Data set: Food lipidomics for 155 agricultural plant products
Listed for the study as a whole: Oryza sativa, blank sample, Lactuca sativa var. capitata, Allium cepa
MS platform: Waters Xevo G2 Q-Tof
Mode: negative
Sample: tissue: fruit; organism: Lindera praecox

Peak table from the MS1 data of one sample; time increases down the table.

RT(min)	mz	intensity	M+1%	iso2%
12.41	197.811	1.8e2	-	-
12.41	139.006	3.2e2	-	-
12.41	318.713	2.4e2	-	-
12.41	101.933	4.2e2	-	-
12.41	299.199	3.8e2	-	-
12.41	736.466	1.6e2	-	-
12.42	735.478	1.8e2	-	-
12.42	739.461	2.2e2	-	-
12.43	669.458	4.2e2	-	-
12.44	697.473	5.3e2	-	-
12.44	732.451	1.5e2	-	-
12.45	142.883	2.6e2	-	-
12.45	195.815	2.5e2	-	-
12.46	182.838	1.8e2	-	-
12.46	144.883	4.3e2	-	-
12.46	197.810	2.0e2	-	-
12.47	195.809	3.3e2	-	-
12.47	758.466	3.2e2	-	-
12.47	780.450	2.5e2	-	-
12.48	673.481	3.6e2	-	-
12.48	324.716	3.1e2	-	-
12.48	693.454	5.4e2	35	-
12.49	299.203	5.8e2	-	-
12.49	734.463	3.0e2	-	-
12.49	698.479	1.9e2	-	-
12.49	142.877	1.8e2	-	-
12.50	146.966	5.8e2	-	-
12.50	735.474	1.9e2	-	-
12.50	107.026	1.6e2	-	-
12.50	697.478	5.0e2	-	-
12.50	699.488	4.7e2	-	-
12.51	119.949	1.5e2	-	-
12.51	197.805	4.4e2	-	-
12.51	137.032	1.7e2	-	-
12.53	729.432	2.0e2	-	-
12.53	180.843	6.4e2	-	-
12.53	219.849	2.3e2	-	-
12.54	697.480	6.4e2	-	-
12.54	142.887	3.6e2	-	-
12.54	783.584	2.2e2	-	-
